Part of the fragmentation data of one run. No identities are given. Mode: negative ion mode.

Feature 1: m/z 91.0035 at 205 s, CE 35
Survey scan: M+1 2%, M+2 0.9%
61.444, 92.5
63.599, 89.7
68.457, 100.0
75.799, 85.8
78.719, 87.7

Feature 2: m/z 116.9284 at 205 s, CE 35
73.029, 10.6
99.925, 100.0
116.928, 69.4

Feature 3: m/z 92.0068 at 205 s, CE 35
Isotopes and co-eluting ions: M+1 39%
50.888, 81.0
53.574, 97.3
60.866, 95.8
63.778, 100.0
70.540, 83.5
81.456, 99.2

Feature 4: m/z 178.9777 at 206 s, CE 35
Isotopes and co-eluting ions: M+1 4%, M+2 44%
90.998, 85.1
117.061, 13.4
134.988, 100.0
144.012, 12.7

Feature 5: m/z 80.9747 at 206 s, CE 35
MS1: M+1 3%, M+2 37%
54.883, 100.0
79.336, 99.0

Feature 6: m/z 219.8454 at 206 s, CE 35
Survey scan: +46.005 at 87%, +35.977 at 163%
71.002, 38.7
129.867, 100.0
189.085, 41.1
219.845, 64.0

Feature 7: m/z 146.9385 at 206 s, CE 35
61.988, 100.0

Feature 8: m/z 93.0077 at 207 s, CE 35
51.873, 99.6
59.768, 82.3
67.191, 100.0
87.694, 98.8

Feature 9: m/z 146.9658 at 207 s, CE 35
61.988, 100.0

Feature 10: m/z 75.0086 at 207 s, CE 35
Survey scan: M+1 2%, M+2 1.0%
50.506, 11.7
58.146, 12.5
68.005, 11.0
75.008, 100.0

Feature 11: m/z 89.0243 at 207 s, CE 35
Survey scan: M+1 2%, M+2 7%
55.606, 18.8
59.013, 16.5
59.180, 16.5
71.767, 24.5
89.024, 100.0

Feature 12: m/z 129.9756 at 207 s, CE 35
61.988, 100.0

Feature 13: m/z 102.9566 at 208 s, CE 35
52.520, 86.8
52.664, 95.2
56.068, 91.7
58.777, 100.0
73.881, 87.8
75.774, 91.9
77.429, 79.2
84.548, 80.3

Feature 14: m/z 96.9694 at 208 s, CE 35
56.040, 6.8
78.959, 100.0
79.957, 86.1
82.884, 6.1

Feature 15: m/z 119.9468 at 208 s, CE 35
53.045, 10.2
61.988, 100.0
71.002, 11.0
79.011, 11.7

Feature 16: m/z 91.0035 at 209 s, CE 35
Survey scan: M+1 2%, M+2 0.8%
50.610, 90.1
52.679, 92.9
53.241, 100.0
53.856, 90.4
73.932, 86.3
84.261, 91.4
84.976, 95.3
84.983, 99.7

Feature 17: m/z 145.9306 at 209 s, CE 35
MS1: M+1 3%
50.203, 35.5
56.798, 28.2
61.988, 100.0
69.844, 30.6
70.238, 36.8
85.686, 28.7
99.925, 39.4
101.933, 32.8
112.501, 31.0

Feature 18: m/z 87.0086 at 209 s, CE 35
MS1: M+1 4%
53.403, 100.0
57.491, 95.4
61.254, 94.9

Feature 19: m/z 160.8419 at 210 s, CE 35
54.423, 32.3
63.384, 31.9
75.457, 32.9
81.534, 34.1
85.862, 32.0
114.412, 29.0
154.095, 31.0
160.842, 100.0

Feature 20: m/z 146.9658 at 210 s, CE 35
61.988, 100.0

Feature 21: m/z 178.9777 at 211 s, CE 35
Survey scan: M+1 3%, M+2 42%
90.998, 89.0
112.853, 16.7
134.988, 100.0
135.859, 13.6

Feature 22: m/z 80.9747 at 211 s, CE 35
53.845, 100.0
55.843, 92.4
62.270, 79.3

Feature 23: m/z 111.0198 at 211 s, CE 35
50.813, 60.9
52.528, 60.3
63.932, 56.7
64.521, 64.8
85.484, 68.1
90.997, 65.1
95.791, 57.3
111.020, 100.0

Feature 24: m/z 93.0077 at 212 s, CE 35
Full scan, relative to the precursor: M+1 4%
57.907, 91.2
58.440, 94.0
65.781, 87.0
68.445, 87.0
75.564, 100.0
89.099, 92.2

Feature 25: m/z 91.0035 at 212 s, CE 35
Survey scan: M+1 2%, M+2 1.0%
53.033, 91.5
64.294, 91.2
84.876, 100.0

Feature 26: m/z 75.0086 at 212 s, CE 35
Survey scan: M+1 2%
60.446, 8.5
60.961, 8.6
61.243, 9.5
70.832, 8.6
73.275, 8.4
75.008, 100.0

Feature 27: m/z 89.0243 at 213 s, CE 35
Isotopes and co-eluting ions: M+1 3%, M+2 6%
53.621, 19.5
55.804, 19.3
55.805, 19.8
61.715, 16.5
85.967, 16.8
89.024, 100.0

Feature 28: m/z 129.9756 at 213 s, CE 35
61.988, 100.0

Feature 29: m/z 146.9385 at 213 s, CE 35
61.988, 100.0

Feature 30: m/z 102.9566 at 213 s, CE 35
61.904, 96.0
63.495, 100.0
76.486, 97.1
80.374, 90.2
82.133, 91.4
83.467, 87.1
95.222, 89.6

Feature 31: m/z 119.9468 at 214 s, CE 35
50.040, 11.6
61.988, 100.0
71.091, 11.2
86.897, 10.5
90.946, 10.5

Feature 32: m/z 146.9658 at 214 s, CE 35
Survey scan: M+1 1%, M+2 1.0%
61.988, 100.0

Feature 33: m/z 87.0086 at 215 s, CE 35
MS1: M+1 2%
83.651, 62.4
87.008, 100.0

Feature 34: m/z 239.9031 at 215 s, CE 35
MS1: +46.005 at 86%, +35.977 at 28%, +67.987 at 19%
51.191, 43.8
54.301, 47.6
55.177, 45.6
58.609, 46.8
61.251, 51.2
63.808, 47.8
67.208, 44.5
79.916, 50.9
86.130, 46.0
87.824, 53.3
100.631, 46.5
125.636, 50.6
129.442, 49.2
137.673, 44.4
173.543, 100.0
182.476, 46.0
212.385, 54.9

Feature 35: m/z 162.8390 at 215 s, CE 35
56.843, 30.0
59.439, 36.6
76.403, 36.1
80.924, 30.2
95.047, 32.2
99.654, 30.2
162.838, 100.0

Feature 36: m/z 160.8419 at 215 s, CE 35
52.794, 37.5
71.645, 27.8
73.600, 29.0
104.276, 34.7
106.341, 33.6
114.426, 32.7
127.602, 32.9
154.873, 33.6
160.841, 100.0

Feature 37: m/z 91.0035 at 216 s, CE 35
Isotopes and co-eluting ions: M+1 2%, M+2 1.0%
55.404, 100.0
61.425, 75.2
70.118, 90.8
80.283, 80.0

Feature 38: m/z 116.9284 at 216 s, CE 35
68.078, 3.0
73.029, 14.9
99.925, 100.0
116.928, 89.7

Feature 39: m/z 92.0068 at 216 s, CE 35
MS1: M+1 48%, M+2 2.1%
74.687, 92.8
82.432, 100.0
84.590, 84.7

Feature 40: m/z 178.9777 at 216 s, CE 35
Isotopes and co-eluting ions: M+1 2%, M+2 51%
53.048, 10.7
55.906, 11.9
83.088, 14.1
90.998, 100.0
134.988, 93.9
145.030, 12.5

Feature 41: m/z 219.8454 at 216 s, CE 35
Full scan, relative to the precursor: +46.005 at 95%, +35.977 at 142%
129.867, 100.0
178.230, 43.6
212.978, 47.7

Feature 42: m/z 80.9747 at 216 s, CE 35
50.040, 76.2
50.792, 80.0
51.801, 80.4
66.554, 84.4
70.332, 100.0
72.030, 77.7

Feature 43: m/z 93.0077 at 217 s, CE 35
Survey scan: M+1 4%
55.718, 95.7
71.912, 100.0
79.936, 96.2

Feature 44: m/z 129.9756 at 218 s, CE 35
61.988, 100.0

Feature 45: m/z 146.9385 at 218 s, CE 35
61.988, 100.0

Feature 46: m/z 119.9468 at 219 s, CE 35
57.996, 11.3
59.015, 10.3
61.988, 100.0
97.129, 12.6

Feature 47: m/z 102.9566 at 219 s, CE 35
57.034, 88.2
64.859, 86.5
70.150, 91.6
72.521, 84.1
101.299, 100.0

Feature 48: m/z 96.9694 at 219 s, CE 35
60.985, 7.5
78.033, 6.7
78.959, 100.0
79.957, 95.1

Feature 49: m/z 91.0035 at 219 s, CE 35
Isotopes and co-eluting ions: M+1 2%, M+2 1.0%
51.832, 95.4
52.533, 87.7
59.317, 97.8
61.707, 85.3
63.286, 96.0
64.742, 100.0
74.622, 87.3
74.714, 89.8
74.837, 93.9
81.470, 95.7

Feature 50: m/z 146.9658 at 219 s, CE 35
61.988, 100.0

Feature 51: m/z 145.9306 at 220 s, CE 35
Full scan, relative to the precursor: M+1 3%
50.390, 39.8
51.869, 50.7
56.431, 40.3
61.988, 100.0
86.050, 37.4
89.835, 48.4
93.026, 41.7

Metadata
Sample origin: Vibrio cholerae
MS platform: Thermo Fusion Orbitrap
Study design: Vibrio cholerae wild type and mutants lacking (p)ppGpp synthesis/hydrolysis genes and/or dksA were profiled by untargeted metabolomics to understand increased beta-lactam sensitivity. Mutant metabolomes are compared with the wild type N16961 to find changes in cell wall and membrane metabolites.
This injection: method: rp neg; material: bacterial cells; strain: N16961 background; sample source: Bacterial origin; factor: mutanat
Study: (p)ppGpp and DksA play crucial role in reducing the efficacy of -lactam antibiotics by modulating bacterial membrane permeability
